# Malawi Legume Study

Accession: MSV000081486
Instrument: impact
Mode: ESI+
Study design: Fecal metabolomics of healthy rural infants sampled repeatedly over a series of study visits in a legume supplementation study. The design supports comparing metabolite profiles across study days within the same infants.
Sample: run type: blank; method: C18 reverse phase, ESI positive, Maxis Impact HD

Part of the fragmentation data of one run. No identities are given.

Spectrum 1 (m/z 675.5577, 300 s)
(88.038, 91)
(151.009, 64)
(184.075, 999)
(185.072, 83)
(190.912, 64)
(224.815, 94)
(225.069, 80)
(227.944, 72)
(229.110, 61)
(269.957, 77)
(292.049, 91)
(303.181, 66)
(311.256, 61)
(319.663, 69)
(337.106, 102)
(351.966, 69)
(399.116, 64)
(453.120, 69)
(454.189, 75)
(459.010, 64)
(523.132, 83)
(536.953, 64)
(539.951, 66)
(561.132, 64)
(590.776, 116)
(600.014, 69)
(613.060, 64)
(616.147, 89)
(619.035, 72)
(623.299, 108)
(624.289, 69)
(624.677, 105)
(633.994, 77)
(648.841, 113)
(672.514, 89)
(675.557, 255)

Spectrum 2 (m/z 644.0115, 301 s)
(136.075, 71)
(140.074, 45)
(205.082, 49)
(214.031, 67)
(243.941, 41)
(259.964, 51)
(263.957, 51)
(295.035, 43)
(317.037, 71)
(340.859, 71)
(355.175, 45)
(359.211, 47)
(364.879, 45)
(365.102, 61)
(399.025, 47)
(399.944, 75)
(417.172, 45)
(461.950, 49)
(478.001, 83)
(483.197, 92)
(506.586, 55)
(522.002, 47)
(559.131, 57)
(569.778, 53)
(577.982, 69)
(599.235, 43)
(602.173, 59)
(603.042, 65)
(622.038, 108)
(629.344, 57)
(635.309, 53)
(640.784, 65)
(640.880, 55)
(641.005, 59)
(641.509, 61)
(644.011, 999)

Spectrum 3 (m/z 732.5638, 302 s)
(86.104, 80)
(98.985, 43)
(125.002, 57)
(137.014, 47)
(184.073, 999)
(214.085, 57)
(244.097, 50)
(286.164, 38)
(340.170, 43)
(349.085, 38)
(350.881, 40)
(363.048, 53)
(371.199, 47)
(442.524, 43)
(461.047, 52)
(466.738, 40)
(484.086, 48)
(486.281, 65)
(507.516, 63)
(516.179, 57)
(526.297, 45)
(550.773, 42)
(553.290, 40)
(588.549, 42)
(590.174, 43)
(601.988, 52)
(623.031, 43)
(653.785, 45)
(684.519, 50)
(694.010, 43)
(705.679, 63)
(724.320, 53)
(729.527, 53)
(730.453, 48)
(730.533, 70)
(732.555, 416)

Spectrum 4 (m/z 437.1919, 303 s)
(135.023, 75)
(150.988, 96)
(151.037, 66)
(215.054, 63)
(225.166, 93)
(237.042, 60)
(248.926, 66)
(251.142, 78)
(252.971, 90)
(256.973, 63)
(266.886, 78)
(276.975, 78)
(319.030, 75)
(320.134, 63)
(334.805, 63)
(335.187, 81)
(337.196, 60)
(342.014, 96)
(343.207, 84)
(353.208, 132)
(380.258, 81)
(385.449, 78)
(388.273, 63)
(393.249, 63)
(395.715, 90)
(399.252, 96)
(401.112, 63)
(401.995, 117)
(407.019, 72)
(408.125, 69)
(411.456, 105)
(412.483, 105)
(420.215, 63)
(435.205, 66)
(435.263, 69)
(437.195, 999)

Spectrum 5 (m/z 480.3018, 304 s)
(93.069, 37)
(95.086, 67)
(107.087, 37)
(113.059, 45)
(145.066, 54)
(165.161, 61)
(167.981, 37)
(195.026, 40)
(198.053, 47)
(209.848, 44)
(234.128, 45)
(253.019, 37)
(275.017, 37)
(304.005, 39)
(328.153, 59)
(337.274, 821)
(338.274, 158)
(339.289, 999)
(340.233, 42)
(340.294, 375)
(379.154, 40)
(385.010, 37)
(393.015, 39)
(402.968, 45)
(403.010, 37)
(405.103, 42)
(407.038, 57)
(412.043, 40)
(421.203, 77)
(435.992, 37)
(439.002, 61)
(440.301, 47)
(440.448, 45)
(460.494, 44)
(465.110, 40)
(478.296, 45)

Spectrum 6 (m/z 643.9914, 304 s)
(102.048, 656)
(116.993, 477)
(122.082, 388)
(140.975, 343)
(160.081, 343)
(173.037, 358)
(223.977, 432)
(239.011, 373)
(242.138, 596)
(256.740, 596)
(261.019, 418)
(323.020, 552)
(334.971, 403)
(338.206, 343)
(392.032, 388)
(412.346, 343)
(417.244, 373)
(437.193, 343)
(523.003, 388)
(540.642, 343)
(547.023, 492)
(548.713, 373)
(562.038, 343)
(583.057, 492)
(584.963, 358)
(599.351, 537)
(602.020, 730)
(603.040, 432)
(612.153, 373)
(613.354, 537)
(615.907, 492)
(617.999, 343)
(637.874, 537)
(641.007, 999)
(641.255, 358)
(641.500, 447)

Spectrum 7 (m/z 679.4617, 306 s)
(86.097, 32)
(157.986, 46)
(159.085, 39)
(184.075, 198)
(185.080, 33)
(210.236, 51)
(227.058, 42)
(329.205, 65)
(345.228, 39)
(349.290, 47)
(362.100, 35)
(364.174, 42)
(365.129, 53)
(366.148, 46)
(379.724, 46)
(399.023, 42)
(420.216, 32)
(428.512, 36)
(439.108, 36)
(467.244, 36)
(477.206, 32)
(491.264, 65)
(495.747, 32)
(503.939, 37)
(536.467, 33)
(575.513, 32)
(576.888, 51)
(607.240, 36)
(622.035, 36)
(622.084, 33)
(635.145, 33)
(650.637, 39)
(652.976, 33)
(662.356, 33)
(676.556, 86)
(679.462, 999)

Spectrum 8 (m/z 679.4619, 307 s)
(125.004, 25)
(184.074, 110)
(185.077, 57)
(204.093, 26)
(214.116, 17)
(279.000, 18)
(308.002, 20)
(337.108, 59)
(349.134, 20)
(359.109, 18)
(365.139, 39)
(374.093, 22)
(415.998, 20)
(434.119, 17)
(465.168, 21)
(490.028, 29)
(519.130, 25)
(520.410, 25)
(528.585, 22)
(548.550, 18)
(576.696, 18)
(577.919, 16)
(582.111, 18)
(583.930, 21)
(591.737, 20)
(602.395, 22)
(611.073, 26)
(621.395, 20)
(622.039, 23)
(622.092, 18)
(637.440, 16)
(637.985, 18)
(671.909, 16)
(674.927, 31)
(676.554, 44)
(679.460, 999)

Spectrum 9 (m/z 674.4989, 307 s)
(120.067, 52)
(124.997, 73)
(137.101, 60)
(184.075, 999)
(189.994, 50)
(230.901, 87)
(233.161, 58)
(249.129, 55)
(269.983, 58)
(283.133, 79)
(320.235, 79)
(333.010, 50)
(339.106, 89)
(342.933, 55)
(350.931, 60)
(352.110, 55)
(367.141, 58)
(385.191, 79)
(412.056, 60)
(415.028, 50)
(515.238, 73)
(518.971, 52)
(521.132, 68)
(525.236, 73)
(529.409, 66)
(562.237, 71)
(581.019, 55)
(582.031, 52)
(600.958, 60)
(615.396, 47)
(622.026, 52)
(633.055, 50)
(634.179, 73)
(637.059, 50)
(670.957, 58)
(674.505, 207)

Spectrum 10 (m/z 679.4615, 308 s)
(125.001, 14)
(184.073, 102)
(185.078, 39)
(187.077, 13)
(199.066, 15)
(228.258, 21)
(263.086, 18)
(287.948, 12)
(325.141, 15)
(337.106, 14)
(365.138, 29)
(369.001, 14)
(371.263, 13)
(378.182, 14)
(427.097, 13)
(429.086, 12)
(447.221, 15)
(488.253, 14)
(563.166, 13)
(576.812, 17)
(618.011, 15)
(620.206, 13)
(628.978, 14)
(631.950, 15)
(633.110, 20)
(641.155, 13)
(644.999, 20)
(646.049, 13)
(646.920, 13)
(650.041, 12)
(663.060, 16)
(665.046, 15)
(672.095, 13)
(676.543, 60)
(677.551, 17)
(679.460, 999)

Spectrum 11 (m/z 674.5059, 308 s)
(99.080, 127)
(117.091, 62)
(125.002, 119)
(132.106, 83)
(169.020, 62)
(172.067, 73)
(184.074, 999)
(233.179, 161)
(269.039, 93)
(276.971, 57)
(300.891, 70)
(312.326, 91)
(338.113, 65)
(339.097, 57)
(355.178, 67)
(362.237, 67)
(367.281, 119)
(372.944, 60)
(376.036, 67)
(409.306, 57)
(432.832, 67)
(468.938, 62)
(537.973, 57)
(544.740, 73)
(546.968, 57)
(560.627, 57)
(569.251, 62)
(611.077, 62)
(613.073, 57)
(618.769, 99)
(623.869, 57)
(627.002, 62)
(642.240, 73)
(657.476, 117)
(672.542, 78)
(674.513, 166)

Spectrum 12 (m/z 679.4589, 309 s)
(95.085, 11)
(125.002, 16)
(129.100, 38)
(176.226, 13)
(184.051, 26)
(184.074, 142)
(185.081, 27)
(240.950, 12)
(245.038, 15)
(258.974, 16)
(348.903, 18)
(365.135, 37)
(371.273, 12)
(371.769, 15)
(393.029, 14)
(406.312, 16)
(408.182, 17)
(476.074, 22)
(483.347, 18)
(493.855, 14)
(529.590, 14)
(532.347, 12)
(538.505, 12)
(573.022, 15)
(590.819, 14)
(609.754, 13)
(616.170, 12)
(622.219, 14)
(623.876, 23)
(626.096, 14)
(636.269, 25)
(638.424, 12)
(642.521, 21)
(676.544, 69)
(677.576, 24)
(679.459, 999)

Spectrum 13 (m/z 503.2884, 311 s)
(93.074, 46)
(95.087, 124)
(105.070, 38)
(131.082, 60)
(135.081, 36)
(137.074, 36)
(143.087, 49)
(145.102, 43)
(161.133, 38)
(171.121, 59)
(199.152, 51)
(213.089, 44)
(213.170, 38)
(216.029, 40)
(216.940, 51)
(250.047, 46)
(269.227, 36)
(316.197, 52)
(329.979, 41)
(347.187, 40)
(361.273, 999)
(362.277, 120)
(363.231, 52)
(363.290, 254)
(364.283, 59)
(368.990, 36)
(371.769, 44)
(380.255, 59)
(388.056, 62)
(452.011, 41)
(452.270, 46)
(457.277, 70)
(458.003, 38)
(458.299, 62)
(479.886, 54)
(503.288, 328)

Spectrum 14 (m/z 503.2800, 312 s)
(81.074, 75)
(95.087, 140)
(135.121, 53)
(137.129, 64)
(138.135, 49)
(161.135, 46)
(166.060, 44)
(203.176, 128)
(216.062, 78)
(260.900, 49)
(264.266, 57)
(269.225, 66)
(281.142, 49)
(289.236, 42)
(323.793, 66)
(330.279, 42)
(339.295, 87)
(361.188, 86)
(361.214, 78)
(361.273, 999)
(362.272, 266)
(363.200, 46)
(363.287, 295)
(364.290, 57)
(365.302, 44)
(378.266, 49)
(379.744, 44)
(418.251, 60)
(426.847, 53)
(433.428, 53)
(440.937, 57)
(479.146, 58)
(494.762, 60)
(500.802, 60)
(501.272, 47)
(503.287, 496)

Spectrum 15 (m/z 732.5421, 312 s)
(86.097, 37)
(124.021, 37)
(146.984, 32)
(149.065, 33)
(162.947, 67)
(184.073, 999)
(187.081, 51)
(216.098, 64)
(232.090, 45)
(243.133, 41)
(272.019, 44)
(353.144, 30)
(377.010, 44)
(390.406, 44)
(405.211, 32)
(407.065, 33)
(419.045, 41)
(435.318, 37)
(438.067, 55)
(460.237, 34)
(474.978, 53)
(546.271, 36)
(586.710, 51)
(618.376, 33)
(639.876, 36)
(641.004, 30)
(643.977, 37)
(644.033, 30)
(653.862, 33)
(663.014, 36)
(672.044, 30)
(693.083, 40)
(728.657, 33)
(729.133, 52)
(729.948, 36)
(732.553, 314)

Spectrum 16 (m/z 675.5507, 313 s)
(115.967, 25)
(127.065, 35)
(159.073, 28)
(184.074, 999)
(185.074, 69)
(186.067, 26)
(187.106, 39)
(192.886, 29)
(245.945, 24)
(249.117, 28)
(250.908, 35)
(260.177, 24)
(276.035, 54)
(283.036, 26)
(286.181, 28)
(321.027, 26)
(338.071, 31)
(380.279, 30)
(383.045, 25)
(395.099, 33)
(418.172, 28)
(428.183, 30)
(449.267, 43)
(452.124, 26)
(470.198, 60)
(478.169, 28)
(498.197, 29)
(504.828, 29)
(571.333, 28)
(582.251, 30)
(586.958, 33)
(602.996, 28)
(613.265, 35)
(622.027, 35)
(659.309, 31)
(675.553, 152)

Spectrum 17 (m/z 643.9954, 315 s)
(110.073, 409)
(149.010, 393)
(187.065, 426)
(199.046, 409)
(207.010, 672)
(219.090, 409)
(221.001, 475)
(221.052, 475)
(272.069, 475)
(277.124, 491)
(283.066, 393)
(302.138, 377)
(311.202, 524)
(317.062, 393)
(321.204, 393)
(332.201, 393)
(371.077, 508)
(377.025, 639)
(396.209, 491)
(399.484, 377)
(402.187, 459)
(484.881, 491)
(493.155, 377)
(546.253, 508)
(554.332, 655)
(557.306, 409)
(560.787, 426)
(579.942, 426)
(581.114, 409)
(595.993, 639)
(599.204, 442)
(602.014, 999)
(617.963, 409)
(621.980, 409)
(634.272, 475)
(642.019, 491)

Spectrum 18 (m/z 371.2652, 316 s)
(97.067, 258)
(120.978, 366)
(136.929, 225)
(192.975, 233)
(193.865, 275)
(243.156, 275)
(247.935, 616)
(256.133, 250)
(258.022, 233)
(261.156, 241)
(268.224, 416)
(268.270, 999)
(269.269, 350)
(271.934, 308)
(297.992, 275)
(307.971, 266)
(309.953, 250)
(330.875, 266)
(348.009, 558)
(348.956, 225)
(348.997, 341)
(352.009, 316)
(353.953, 266)
(358.007, 350)
(363.255, 216)

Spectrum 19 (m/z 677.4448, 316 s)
(104.104, 27)
(130.069, 30)
(137.078, 26)
(184.074, 999)
(186.073, 27)
(258.115, 31)
(264.998, 26)
(303.038, 27)
(311.249, 34)
(312.253, 32)
(323.217, 27)
(332.189, 28)
(337.102, 48)
(353.285, 39)
(362.926, 32)
(365.136, 71)
(365.219, 28)
(380.267, 29)
(381.137, 39)
(386.202, 27)
(392.730, 29)
(407.063, 26)
(514.290, 46)
(522.973, 26)
(536.753, 37)
(587.069, 26)
(588.188, 41)
(590.308, 27)
(611.912, 32)
(622.036, 43)
(626.120, 35)
(658.565, 27)
(664.219, 35)
(675.361, 47)
(675.541, 203)
(677.446, 297)

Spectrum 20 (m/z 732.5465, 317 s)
(81.041, 36)
(136.931, 36)
(147.077, 30)
(184.073, 999)
(185.081, 64)
(216.978, 29)
(226.876, 38)
(229.103, 30)
(235.111, 25)
(237.107, 26)
(238.008, 36)
(256.105, 26)
(260.119, 25)
(268.967, 28)
(314.029, 25)
(352.967, 25)
(374.795, 29)
(390.130, 39)
(410.294, 39)
(414.119, 25)
(429.230, 25)
(455.995, 25)
(496.137, 36)
(510.804, 38)
(539.119, 28)
(560.990, 30)
(572.995, 37)
(583.396, 46)
(635.149, 28)
(643.992, 31)
(659.278, 33)
(669.254, 27)
(703.261, 26)
(719.360, 27)
(727.858, 26)
(732.557, 240)

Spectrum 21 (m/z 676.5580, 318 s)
(85.037, 48)
(86.096, 72)
(99.989, 38)
(105.072, 39)
(116.002, 33)
(120.067, 35)
(124.996, 35)
(179.987, 33)
(184.043, 29)
(184.073, 999)
(185.076, 82)
(196.073, 31)
(200.139, 34)
(203.072, 31)
(242.144, 33)
(287.141, 38)
(289.898, 31)
(295.296, 29)
(303.022, 30)
(326.243, 31)
(327.729, 44)
(365.156, 52)
(369.190, 39)
(373.146, 52)
(400.227, 30)
(414.972, 38)
(486.247, 40)
(511.142, 30)
(513.774, 31)
(522.738, 36)
(524.216, 33)
(537.498, 62)
(564.192, 30)
(607.042, 33)
(644.285, 44)
(676.552, 65)

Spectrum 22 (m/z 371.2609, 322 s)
(121.101, 321)
(135.008, 321)
(155.005, 379)
(172.953, 413)
(192.888, 425)
(198.967, 333)
(209.950, 368)
(216.932, 482)
(226.977, 356)
(229.918, 517)
(234.987, 310)
(245.943, 413)
(246.920, 425)
(247.932, 517)
(264.269, 815)
(264.983, 368)
(276.713, 333)
(296.936, 333)
(297.694, 413)
(328.025, 390)
(329.206, 310)
(338.721, 299)
(347.335, 344)
(349.005, 712)
(351.000, 356)
(360.007, 310)
(367.093, 402)
(371.260, 999)

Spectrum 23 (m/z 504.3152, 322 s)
(93.073, 75)
(97.100, 93)
(105.067, 81)
(121.100, 70)
(122.108, 67)
(123.110, 113)
(133.104, 75)
(161.133, 87)
(164.006, 98)
(183.951, 110)
(185.915, 84)
(187.033, 67)
(198.016, 61)
(199.957, 64)
(202.964, 70)
(203.184, 67)
(205.987, 185)
(213.018, 81)
(223.051, 61)
(224.109, 84)
(253.063, 72)
(339.286, 104)
(342.958, 72)
(361.273, 999)
(361.444, 98)
(362.206, 75)
(362.240, 64)
(362.279, 385)
(363.289, 469)
(405.183, 67)
(413.130, 96)
(414.908, 78)
(458.122, 64)
(459.259, 75)
(502.295, 402)
(504.309, 156)

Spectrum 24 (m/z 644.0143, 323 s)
(81.036, 42)
(150.012, 40)
(213.084, 39)
(227.126, 49)
(228.138, 37)
(235.124, 32)
(246.110, 27)
(248.926, 27)
(253.039, 35)
(273.912, 30)
(275.085, 30)
(313.272, 35)
(355.181, 30)
(370.176, 37)
(409.431, 29)
(413.891, 33)
(435.220, 29)
(436.152, 60)
(441.081, 40)
(447.228, 37)
(466.194, 35)
(468.181, 66)
(479.055, 52)
(482.847, 29)
(490.774, 49)
(499.650, 65)
(524.995, 53)
(531.924, 39)
(539.001, 30)
(555.975, 30)
(567.604, 71)
(602.021, 35)
(603.027, 63)
(641.006, 91)
(642.328, 35)
(644.012, 999)

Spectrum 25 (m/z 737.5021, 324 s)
(124.944, 18)
(162.950, 21)
(166.061, 17)
(173.070, 17)
(184.073, 144)
(185.078, 38)
(199.091, 17)
(262.931, 21)
(265.271, 18)
(339.296, 22)
(357.166, 17)
(371.221, 19)
(378.263, 18)
(398.743, 19)
(405.755, 19)
(409.743, 16)
(493.062, 21)
(512.570, 21)
(545.193, 17)
(556.327, 19)
(606.211, 18)
(633.618, 18)
(638.451, 17)
(652.327, 19)
(665.433, 17)
(684.984, 26)
(695.212, 18)
(702.356, 17)
(703.411, 19)
(716.024, 17)
(722.765, 19)
(733.558, 50)
(734.032, 23)
(734.551, 56)
(735.566, 24)
(737.505, 999)

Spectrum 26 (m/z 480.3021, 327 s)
(97.101, 21)
(135.115, 26)
(216.061, 20)
(247.240, 23)
(268.816, 22)
(337.274, 177)
(338.277, 77)
(339.250, 51)
(339.290, 999)
(340.295, 191)
(341.296, 81)
(364.118, 21)
(480.307, 83)

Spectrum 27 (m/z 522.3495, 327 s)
(88.039, 159)
(114.133, 61)
(127.083, 50)
(130.018, 57)
(131.085, 52)
(149.010, 50)
(175.107, 48)
(184.007, 120)
(184.073, 999)
(185.071, 147)
(216.979, 59)
(239.170, 57)
(256.108, 48)
(314.062, 52)
(335.069, 77)
(358.161, 50)
(371.931, 50)
(380.752, 88)
(383.161, 52)
(384.072, 48)
(385.278, 48)
(415.168, 50)
(419.231, 54)
(421.167, 61)
(442.999, 68)
(447.182, 54)
(453.114, 59)
(471.071, 84)
(475.708, 52)
(481.097, 59)
(490.965, 54)
(495.095, 57)
(499.827, 50)
(508.244, 77)
(515.241, 52)
(522.356, 179)

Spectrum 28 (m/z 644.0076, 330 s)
(86.097, 57)
(112.047, 75)
(149.057, 67)
(179.977, 60)
(204.109, 60)
(207.010, 83)
(268.177, 57)
(288.832, 98)
(288.920, 57)
(294.961, 62)
(308.938, 75)
(310.108, 60)
(315.046, 62)
(331.171, 57)
(335.105, 60)
(366.133, 60)
(380.028, 60)
(381.787, 65)
(398.396, 62)
(403.265, 62)
(404.000, 62)
(406.232, 54)
(456.549, 83)
(523.232, 54)
(539.010, 101)
(565.258, 54)
(585.074, 54)
(597.084, 57)
(601.994, 60)
(602.045, 60)
(624.340, 93)
(625.122, 80)
(630.233, 78)
(631.987, 109)
(633.621, 62)
(644.016, 999)

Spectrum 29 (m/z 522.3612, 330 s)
(86.099, 127)
(88.046, 90)
(93.073, 61)
(146.976, 56)
(168.048, 95)
(184.073, 999)
(185.081, 61)
(186.061, 66)
(224.979, 90)
(226.119, 56)
(228.941, 74)
(250.964, 90)
(287.992, 87)
(332.214, 64)
(334.988, 82)
(337.199, 64)
(339.295, 178)
(341.234, 61)
(341.290, 117)
(381.261, 82)
(383.253, 66)
(384.251, 77)
(392.282, 61)
(402.960, 72)
(413.273, 74)
(417.151, 87)
(441.219, 101)
(457.245, 61)
(469.139, 69)
(477.024, 69)
(492.782, 77)
(501.165, 58)
(502.009, 93)
(520.253, 93)
(520.330, 111)
(522.354, 567)

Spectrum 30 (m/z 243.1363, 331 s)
(99.044, 49)
(127.075, 72)
(149.959, 83)
(159.037, 67)
(193.000, 44)
(199.094, 67)
(199.183, 49)
(201.011, 46)
(210.093, 77)
(213.086, 41)
(219.021, 44)
(232.907, 65)
(236.070, 44)
(243.134, 999)
